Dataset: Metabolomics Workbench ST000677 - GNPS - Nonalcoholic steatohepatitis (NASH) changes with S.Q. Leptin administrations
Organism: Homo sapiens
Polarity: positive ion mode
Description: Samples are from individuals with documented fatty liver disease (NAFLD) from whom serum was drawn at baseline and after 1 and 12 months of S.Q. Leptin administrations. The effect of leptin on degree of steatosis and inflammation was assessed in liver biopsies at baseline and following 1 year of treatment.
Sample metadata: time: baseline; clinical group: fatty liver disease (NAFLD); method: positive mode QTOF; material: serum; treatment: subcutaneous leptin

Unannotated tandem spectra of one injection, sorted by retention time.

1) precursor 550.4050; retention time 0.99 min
59.0520 (3) / 115.1094 (2) / 145.1218 (2) / 159.1350 (4) / 173.1517 (2)
191.1266 (3) / 203.1581 (2) / 205.1428 (2) / 265.1079 (2) / 293.2033 (2)
385.1591 (2) / 449.1371 (3) / 497.3628 (5) / 505.2133 (8) / 509.3201 (2)
515.3768 (10) / 532.3867 (2) / 533.2011 (3) / 533.3870 (12) / 541.8908 (22)
542.3879 (6) / 550.4034 (100)

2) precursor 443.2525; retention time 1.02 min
59.0626 (22) / 119.0849 (4) / 120.0912 (1) / 133.0610 (1) / 147.1156 (2)
263.1252 (2) / 264.1313 (3) / 280.2226 (1) / 338.9972 (1) / 361.3414 (1)
379.3502 (1) / 385.2516 (1) / 389.3382 (12) / 390.3622 (1) / 397.2054 (1)
398.2015 (3) / 407.3488 (5) / 425.3397 (1) / 425.3545 (2) / 426.3284 (1)
426.3777 (1) / 443.2498 (100)

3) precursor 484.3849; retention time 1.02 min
59.0519 (4) / 88.1134 (13) / 115.1123 (2) / 159.1370 (3) / 173.1524 (6)
217.1824 (2) / 231.1947 (2) / 277.2116 (2) / 327.1985 (4) / 371.3298 (2)
385.3489 (3) / 389.3414 (6) / 395.3268 (3) / 403.3543 (38) / 413.3398 (26)
421.3648 (5) / 431.3496 (55) / 449.3605 (36) / 467.3653 (82) / 484.3844 (100)

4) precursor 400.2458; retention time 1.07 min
88.0779 (3) / 88.1128 (100) / 119.0851 (6) / 133.0640 (24) / 157.1038 (3)
159.1183 (6) / 169.0995 (3) / 187.1119 (11) / 233.1151 (35) / 249.1105 (3)
305.2229 (3) / 337.1752 (11) / 344.1442 (2) / 365.2970 (6) / 383.1856 (12)
383.2715 (5) / 400.2452 (73)

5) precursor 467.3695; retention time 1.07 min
291.2343 (11) / 305.2432 (4) / 317.2426 (5) / 333.2736 (9) / 337.2267 (4)
355.2452 (6) / 363.3059 (6) / 371.3291 (5) / 385.3560 (4) / 389.3326 (8)
395.3334 (7) / 403.3584 (22) / 407.1580 (5) / 407.3469 (4) / 413.3384 (44)
414.2898 (5) / 414.3418 (4) / 421.3658 (7) / 431.3481 (78) / 432.3484 (4)
449.3601 (63) / 467.3677 (100)

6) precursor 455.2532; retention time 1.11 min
59.0626 (35) / 133.0614 (1) / 145.1233 (1) / 159.1337 (2) / 263.1201 (1)
335.1492 (1) / 395.1607 (2) / 401.3327 (3) / 419.3434 (2) / 420.3147 (2)
437.3324 (1) / 437.3535 (2) / 438.3610 (1) / 446.8310 (6) / 455.2502 (100)

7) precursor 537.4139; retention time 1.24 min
105.0723 (3) / 133.0651 (3) / 166.9538 (3) / 223.1657 (3) / 278.2172 (4)
279.1133 (3) / 340.2530 (3) / 341.2610 (6) / 379.2598 (3) / 405.3598 (4)
406.3043 (4) / 419.0972 (3) / 435.1171 (8) / 483.3656 (3) / 483.3958 (4)
484.3887 (10) / 501.3935 (16) / 502.3975 (27) / 519.4011 (35) / 520.2419 (28)
520.4127 (15) / 537.4069 (100)

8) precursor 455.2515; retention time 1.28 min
59.0626 (35) / 119.0842 (10) / 133.0637 (3) / 133.0880 (3) / 217.1841 (3)
283.1714 (3) / 284.1849 (3) / 377.3544 (4) / 391.3544 (7) / 395.3497 (9)
397.1994 (3) / 401.3243 (3) / 401.3468 (5) / 419.3424 (5) / 419.3585 (9)
419.3801 (3) / 420.3535 (4) / 437.3535 (5) / 437.3751 (3) / 438.3282 (3)
446.8236 (13) / 455.2492 (100)

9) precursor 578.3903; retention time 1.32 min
184.0728 (12) / 502.3265 (6) / 520.3377 (100) / 578.3891 (17)

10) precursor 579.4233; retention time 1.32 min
184.0720 (11) / 185.0760 (2) / 301.1393 (12) / 503.3250 (5) / 520.3384 (12)
521.3410 (100)

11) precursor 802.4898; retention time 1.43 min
104.1076 (3) / 483.2453 (19) / 484.2503 (8) / 518.3232 (3) / 520.3363 (5)
542.3191 (100) / 543.3235 (41) / 544.3343 (3) / 558.2950 (2) / 566.3215 (5)
802.4837 (61)

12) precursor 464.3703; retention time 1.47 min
163.1469 (12) / 183.0968 (6) / 187.1491 (12) / 205.1575 (14) / 223.0531 (5)
223.1691 (55) / 295.2341 (5) / 303.2302 (6) / 317.2364 (5) / 327.2693 (5)
331.2627 (8) / 335.0364 (11) / 335.1833 (10) / 383.3385 (8) / 391.1032 (7)
401.3450 (30) / 411.3273 (38) / 429.0881 (6) / 429.3324 (59) / 447.1673 (70)
447.2043 (9) / 447.3418 (100)

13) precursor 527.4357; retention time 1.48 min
59.0625 (24) / 104.1075 (2) / 184.0745 (1) / 219.1762 (1) / 319.1952 (1)
338.2773 (1) / 386.2786 (3) / 426.1510 (1) / 455.1802 (1) / 467.1328 (3)
467.2925 (1) / 468.2798 (5) / 491.3048 (2) / 492.3624 (1) / 492.3835 (2)
497.7749 (1) / 509.2677 (1) / 509.2944 (1) / 509.3222 (1) / 509.4146 (1)
510.3808 (3) / 527.4396 (100)

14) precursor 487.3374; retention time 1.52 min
245.1501 (4) / 247.1678 (2) / 263.1635 (3) / 265.1771 (2) / 291.2317 (3)
292.2326 (4) / 321.2399 (7) / 350.3429 (2) / 368.3581 (5) / 392.3589 (4)
398.3466 (3) / 406.3786 (7) / 410.3672 (2) / 416.3596 (31) / 424.3821 (2)
433.3673 (3) / 434.3685 (42) / 452.3766 (11) / 469.3945 (5) / 470.3899 (87)
487.3362 (100)

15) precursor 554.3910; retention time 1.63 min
104.1077 (3) / 184.0728 (13) / 478.3276 (8) / 496.3376 (100) / 554.3907 (15)

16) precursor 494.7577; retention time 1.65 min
86.0993 (14) / 88.1136 (31) / 166.0650 (7) / 184.0728 (70) / 203.1388 (11)
228.9974 (12) / 229.0119 (8) / 251.2047 (12) / 283.1761 (13) / 392.3776 (10)
435.1837 (24) / 440.3521 (22) / 458.3632 (61) / 459.3806 (50) / 464.2462 (22)
476.2298 (6) / 476.3391 (23) / 476.3747 (100) / 477.2051 (28) / 477.3799 (34)
477.3914 (25) / 478.3404 (34)

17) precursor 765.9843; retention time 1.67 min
459.2425 (22) / 518.3201 (100) / 519.3256 (5) / 765.9843 (29)

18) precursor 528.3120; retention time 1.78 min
59.0633 (3) / 86.0974 (2) / 104.1073 (11) / 161.0186 (1) / 184.0724 (1)
313.2702 (2) / 339.2889 (5) / 345.3056 (1) / 387.2876 (10) / 415.2202 (1)
425.2646 (4) / 457.2002 (2) / 469.2883 (47) / 478.3269 (5) / 487.2113 (1)
493.3871 (5) / 498.7839 (5) / 504.3420 (4) / 510.2962 (6) / 511.3105 (2)
511.3932 (7) / 528.3141 (100)

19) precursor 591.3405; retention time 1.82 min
59.0620 (5) / 184.0732 (1) / 279.2319 (2) / 339.2506 (1) / 461.3618 (1)
473.3536 (1) / 475.3658 (1) / 494.4141 (2) / 511.4329 (5) / 511.4484 (1)
538.4460 (1) / 555.4266 (2) / 555.4443 (4) / 556.4473 (1) / 559.3896 (2)
573.4260 (2) / 573.4565 (11) / 574.2821 (2) / 574.3972 (2) / 574.4360 (1)
574.4564 (3) / 591.3433 (100)

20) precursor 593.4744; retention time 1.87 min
277.2159 (4) / 279.2311 (9) / 280.2344 (4) / 389.3431 (3) / 403.3575 (8)
409.3361 (2) / 435.3409 (3) / 445.3661 (3) / 463.3407 (2) / 474.2725 (3)
475.3771 (3) / 521.4380 (3) / 533.2269 (2) / 533.3356 (4) / 533.3561 (5)
539.4318 (5) / 540.4503 (3) / 557.4547 (31) / 558.4595 (25) / 575.4665 (57)
576.4662 (6) / 593.4712 (100)

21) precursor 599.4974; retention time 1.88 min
59.0626 (9) / 219.1785 (1) / 319.1940 (29) / 470.2343 (1) / 526.2918 (1)
582.4507 (1) / 599.4943 (100)

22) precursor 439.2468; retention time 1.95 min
119.0863 (2) / 129.0529 (2) / 133.0635 (3) / 135.0789 (8) / 161.1295 (2)
199.1065 (3) / 207.1015 (6) / 263.1285 (6) / 305.1870 (2) / 319.1939 (100)
320.1972 (4) / 379.2195 (23) / 439.2467 (80)

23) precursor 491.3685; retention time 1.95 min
117.0100 (2) / 147.0206 (2) / 165.0308 (3) / 183.0414 (6) / 211.1302 (10)
229.0022 (21) / 239.1613 (3) / 303.2323 (4) / 379.1042 (4) / 417.1638 (2)
435.1681 (61) / 474.3653 (2) / 491.3683 (100)

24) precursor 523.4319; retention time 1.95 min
59.0631 (4) / 86.0962 (4) / 104.1070 (19) / 105.1104 (6) / 124.9992 (5)
184.0727 (100) / 185.0757 (29) / 340.2895 (5) / 505.3445 (64) / 505.4283 (6)
521.6867 (5)

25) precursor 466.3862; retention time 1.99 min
121.1012 (3) / 131.0849 (3) / 163.1478 (3) / 173.1311 (3) / 189.1609 (2)
201.1634 (2) / 233.2371 (3) / 261.2571 (2) / 277.2173 (3) / 279.2326 (16)
305.2491 (4) / 329.2463 (4) / 333.2784 (5) / 371.3326 (3) / 385.3468 (8)
389.3452 (18) / 395.3309 (7) / 403.3558 (100) / 413.3394 (70) / 431.3501 (88)
449.3612 (74) / 466.3842 (62)

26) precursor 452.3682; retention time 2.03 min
73.0312 (1) / 85.0277 (4) / 133.0876 (1) / 163.1366 (1) / 239.1497 (2)
279.2397 (6) / 291.2805 (1) / 333.2624 (1) / 375.3233 (3) / 389.3482 (18)
399.3080 (2) / 399.3284 (3) / 416.3061 (1) / 417.3391 (22) / 434.2932 (1)
434.3637 (5) / 435.1599 (15) / 435.1797 (3) / 435.3433 (11) / 435.3635 (1)
435.3729 (5) / 452.3740 (100)

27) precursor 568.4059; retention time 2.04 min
104.1076 (2) / 184.0729 (11) / 492.3416 (7) / 510.3536 (100) / 568.4076 (17)

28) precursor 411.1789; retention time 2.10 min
95.0896 (3) / 107.0859 (2) / 133.0645 (79) / 171.0988 (5) / 185.0956 (4)
243.0970 (9) / 261.1067 (3) / 277.0973 (6) / 296.1774 (9) / 296.1930 (12)
304.6980 (13) / 375.3376 (5) / 376.3376 (7) / 393.2375 (5) / 393.2697 (7)
393.3404 (7) / 411.1793 (100)

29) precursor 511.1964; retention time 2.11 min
86.0981 (3) / 104.1076 (22) / 105.1101 (6) / 125.0000 (5) / 166.0612 (2)
184.0723 (100) / 185.0753 (26) / 258.1105 (2) / 327.2856 (2) / 328.2919 (6)
434.2742 (3) / 455.1315 (22) / 492.3455 (5) / 493.3455 (58) / 511.1949 (53)

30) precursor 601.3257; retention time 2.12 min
71.0622 (13) / 219.1918 (1) / 220.1813 (1) / 377.2033 (1) / 533.2859 (1)
548.4496 (1) / 583.3450 (1) / 599.4439 (1) / 601.3228 (100)

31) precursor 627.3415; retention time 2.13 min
97.0756 (27) / 125.1068 (1) / 133.0872 (1) / 139.1213 (5) / 295.2164 (1)
301.1315 (2) / 301.1514 (1) / 404.3620 (1) / 444.3458 (1) / 507.2654 (2)
544.3487 (2) / 545.3090 (1) / 565.3759 (1) / 567.2680 (2) / 567.2915 (1)
574.4751 (3) / 592.4719 (3) / 592.4874 (3) / 610.4446 (1) / 610.4733 (7)
610.4911 (1) / 627.3388 (100)

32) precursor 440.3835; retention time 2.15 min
89.0620 (7) / 90.0616 (2) / 133.0854 (9) / 134.0894 (4) / 135.0904 (4)
177.1102 (3) / 178.1141 (2) / 179.1172 (1) / 197.1342 (2) / 239.1491 (22)
240.1512 (29) / 241.1532 (30) / 279.2289 (2) / 369.3178 (2) / 377.3417 (4)
387.3341 (3) / 404.3583 (2) / 405.3394 (9) / 405.3742 (1) / 422.3578 (3)
423.3575 (45) / 440.3817 (100)

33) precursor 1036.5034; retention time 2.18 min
119.0858 (3) / 307.1162 (2) / 397.2011 (5) / 411.1812 (3) / 531.2727 (100)
548.2985 (52) / 1036.5067 (48)

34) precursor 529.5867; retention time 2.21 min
59.0628 (35) / 287.2609 (20) / 341.2955 (21) / 381.2720 (23) / 396.2205 (23)
417.1554 (27) / 455.1337 (19) / 469.2771 (25) / 469.3299 (47) / 470.2879 (31)
471.2817 (28) / 476.4135 (25) / 493.3159 (100) / 493.4104 (71) / 494.4314 (39)
511.1998 (26) / 511.2859 (33) / 511.4119 (72) / 512.2025 (59) / 512.3812 (20)
512.4451 (49) / 527.7240 (27)

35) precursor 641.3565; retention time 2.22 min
111.0535 (1) / 111.0915 (44) / 153.1409 (2) / 301.1313 (2) / 301.1534 (1)
355.2689 (1) / 363.2864 (3) / 521.2443 (3) / 560.4510 (4) / 581.1714 (3)
581.2371 (1) / 581.3315 (9) / 581.3478 (1) / 581.3753 (5) / 581.4130 (1)
583.2556 (4) / 605.4439 (3) / 623.4591 (14) / 639.4089 (2) / 641.3591 (100)

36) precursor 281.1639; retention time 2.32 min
121.0271 (5) / 122.0314 (3) / 123.0315 (3) / 149.0223 (64) / 150.0259 (86)
151.0281 (100) / 205.0816 (4) / 205.0917 (2) / 206.0843 (7) / 207.0918 (16)
281.1652 (37)

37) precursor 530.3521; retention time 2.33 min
104.1076 (16) / 119.0835 (22) / 133.0637 (8) / 177.0905 (11) / 185.0968 (6)
199.1082 (7) / 201.0878 (7) / 201.0988 (14) / 245.1177 (18) / 281.2545 (9)
319.1709 (38) / 341.2879 (15) / 361.1754 (11) / 379.1888 (100) / 429.1757 (15)
471.2857 (80) / 471.3065 (33) / 472.2852 (7) / 489.3272 (16) / 513.2601 (7)
513.3056 (17) / 513.4195 (25)

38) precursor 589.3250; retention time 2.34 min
59.0630 (13) / 311.2546 (7) / 529.3276 (1) / 531.2830 (1) / 587.4319 (1)
587.5370 (1) / 589.3250 (100)

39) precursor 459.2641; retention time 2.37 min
104.9907 (9) / 256.9642 (5) / 279.2193 (6) / 281.2457 (5) / 301.1246 (10)
301.1425 (41) / 301.2107 (10) / 323.2302 (11) / 325.2100 (7) / 377.2652 (100)
385.2222 (5) / 399.2406 (9) / 399.2492 (6) / 399.3028 (7) / 406.3687 (5)
423.3149 (5) / 424.3566 (7) / 424.3892 (13) / 441.3829 (17) / 441.4141 (7)
442.3917 (5) / 442.4140 (7)

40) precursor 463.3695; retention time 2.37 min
59.0617 (2) / 107.9696 (1) / 123.1144 (1) / 145.0998 (1) / 223.0607 (2)
239.1657 (1) / 281.0499 (2) / 301.1390 (4) / 301.1549 (1) / 311.2820 (1)
335.2897 (3) / 403.2107 (20) / 403.3163 (2) / 403.3515 (1) / 427.3504 (4)
427.3731 (2) / 428.3239 (5) / 445.3647 (7) / 445.3778 (2) / 446.1266 (3)
463.3732 (100)

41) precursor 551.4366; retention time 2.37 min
59.0628 (8) / 119.0863 (18) / 120.0911 (7) / 133.0651 (4) / 184.0659 (3)
184.0784 (5) / 237.1653 (19) / 238.1668 (8) / 279.1136 (4) / 280.1367 (8)
309.1194 (5) / 400.2147 (4) / 414.2000 (9) / 448.2472 (3) / 491.2517 (3)
491.3116 (9) / 497.4306 (3) / 509.2335 (11) / 515.4343 (6) / 533.4510 (25)
534.2923 (100) / 534.4854 (4)

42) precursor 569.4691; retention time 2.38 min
184.0763 (14) / 279.2301 (15) / 297.2463 (10) / 382.3508 (9) / 466.2376 (13)
466.2534 (34) / 498.4432 (20) / 510.3584 (13) / 511.3629 (64) / 516.4534 (15)
524.3738 (15) / 533.4352 (19) / 533.4661 (11) / 534.4532 (100) / 551.4102 (14)
551.4576 (25) / 551.4840 (31) / 552.3386 (11) / 552.4862 (8) / 567.4317 (8)
567.6035 (17) / 569.4652 (74)

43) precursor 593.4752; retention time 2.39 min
277.2155 (2) / 279.2303 (3) / 280.2340 (1) / 319.1975 (1) / 389.3419 (2)
390.3380 (1) / 391.3532 (1) / 403.3605 (4) / 404.3552 (2) / 419.3518 (1)
462.3647 (2) / 522.4333 (1) / 533.3315 (1) / 533.3556 (1) / 539.4446 (2)
540.4519 (2) / 557.4510 (7) / 558.4584 (21) / 575.4631 (21) / 576.4675 (15)
591.5851 (1) / 593.4700 (100)

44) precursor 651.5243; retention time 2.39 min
59.0630 (8) / 184.0724 (11) / 185.0739 (2) / 280.1632 (1) / 373.1858 (1)
373.2922 (1) / 593.4684 (1) / 616.4714 (1) / 633.4965 (1) / 634.3397 (1)
634.3948 (1) / 649.3719 (1) / 651.5273 (100)

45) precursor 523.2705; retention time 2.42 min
59.0632 (13) / 184.0726 (10) / 185.0764 (2) / 205.1641 (2) / 235.1496 (3)
279.2168 (3) / 311.2372 (2) / 327.1845 (2) / 331.1429 (4) / 345.2905 (2)
389.3350 (3) / 403.2129 (28) / 459.4262 (2) / 463.2321 (3) / 463.2930 (2)
463.3173 (4) / 469.4055 (10) / 481.2507 (3) / 487.4098 (6) / 505.3422 (6)
505.4260 (28) / 523.2717 (100)

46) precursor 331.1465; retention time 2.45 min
91.0548 (8) / 95.0866 (3) / 98.9827 (8) / 149.0199 (11) / 150.0273 (8)
205.1027 (9) / 206.0815 (8) / 219.1213 (3) / 220.1239 (73) / 225.0666 (7)
235.1467 (80) / 236.1167 (6) / 236.1341 (3) / 237.1638 (5) / 251.1444 (7)
253.0021 (3) / 281.0957 (4) / 313.1399 (6) / 314.1389 (8) / 314.1560 (7)
314.2295 (5) / 331.1455 (100)

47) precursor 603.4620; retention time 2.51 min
321.2089 (75) / 603.4587 (100)

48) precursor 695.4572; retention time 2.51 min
59.0626 (12) / 104.1066 (7) / 262.0823 (4) / 506.2903 (2) / 524.7948 (5)
546.3535 (5) / 554.3337 (100) / 554.8384 (6) / 580.5361 (19) / 605.1664 (2)
605.1947 (4) / 617.1865 (2) / 633.4219 (2) / 634.4525 (4) / 635.2148 (3)
635.2581 (2) / 635.3942 (10) / 635.4507 (36) / 661.2294 (2) / 664.2483 (2)
664.2625 (3) / 695.4613 (83)

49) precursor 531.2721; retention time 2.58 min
119.0861 (53) / 133.0648 (11) / 135.0808 (1) / 235.1483 (4) / 237.1612 (1)
243.1005 (2) / 261.1120 (1) / 263.1268 (9) / 279.1247 (1) / 307.1163 (6)
397.2000 (14) / 411.1794 (10) / 531.2728 (100)

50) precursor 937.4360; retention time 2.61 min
301.1405 (39) / 659.2851 (94) / 937.4349 (100)

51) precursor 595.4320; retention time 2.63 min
279.2307 (8) / 297.2445 (2) / 315.2534 (2) / 316.2016 (4) / 317.2029 (2)
375.3635 (3) / 391.3528 (8) / 405.3694 (12) / 421.3688 (2) / 435.3445 (9)
463.3774 (4) / 523.4467 (2) / 524.4518 (2) / 541.4476 (3) / 542.4620 (6)
559.4699 (32) / 560.4724 (32) / 577.4784 (76) / 578.4793 (12) / 595.4294 (100)

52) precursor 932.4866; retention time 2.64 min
581.2384 (11) / 637.3012 (100) / 654.3277 (48) / 932.4731 (16)

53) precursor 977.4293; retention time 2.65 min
659.2840 (67) / 660.2883 (4) / 977.4273 (100)

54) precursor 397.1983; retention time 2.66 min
69.0412 (1) / 85.0289 (1) / 95.0546 (1) / 101.0257 (2) / 111.0357 (2)
117.0749 (1) / 119.0863 (47) / 129.0575 (2) / 133.0660 (6) / 135.0861 (3)
143.0862 (1) / 157.0963 (2) / 161.0944 (2) / 181.0925 (2) / 199.1232 (2)
207.1071 (4) / 263.1281 (31) / 315.2130 (1) / 315.2319 (5) / 337.2981 (2)
379.3237 (3) / 397.2030 (100)

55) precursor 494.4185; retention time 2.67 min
163.1539 (5) / 199.1421 (4) / 217.1957 (5) / 251.2083 (3) / 277.2179 (3)
279.2221 (3) / 295.2229 (6) / 329.2464 (4) / 343.2654 (3) / 349.3068 (3)
415.3606 (3) / 417.3706 (7) / 423.3465 (7) / 431.3682 (8) / 431.3942 (7)
441.3416 (5) / 441.3700 (47) / 459.3807 (34) / 459.4021 (11) / 476.2169 (10)
477.3878 (100) / 494.4165 (58)

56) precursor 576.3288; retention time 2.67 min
119.0855 (22) / 133.0638 (5) / 235.1467 (3) / 263.1289 (7) / 307.1161 (4)
397.2024 (11) / 404.3582 (3) / 411.1717 (6) / 476.3800 (2) / 531.2663 (100)
540.4479 (4) / 558.4557 (22) / 576.3279 (68)

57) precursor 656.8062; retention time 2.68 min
337.0217 (2) / 525.1781 (3) / 526.1825 (3) / 527.1859 (8) / 581.2388 (17)
582.2388 (10) / 583.2457 (35) / 584.2509 (3) / 637.3033 (48) / 638.3087 (3)
639.3083 (100) / 640.3100 (9) / 648.2891 (2) / 654.3312 (8) / 656.8060 (18)

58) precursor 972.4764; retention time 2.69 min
581.2393 (13) / 637.3035 (100) / 638.3053 (7) / 654.3302 (42) / 655.3353 (2)
972.4759 (34)

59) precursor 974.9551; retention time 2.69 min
581.2361 (11) / 637.3021 (100) / 638.3025 (12) / 639.3124 (6) / 640.3104 (3)
654.3251 (23) / 655.3313 (4) / 659.2818 (68) / 660.2746 (2) / 966.4420 (5)
974.9552 (93)

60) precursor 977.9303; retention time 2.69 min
659.2835 (65) / 659.7862 (5) / 660.2849 (26) / 977.9316 (100)
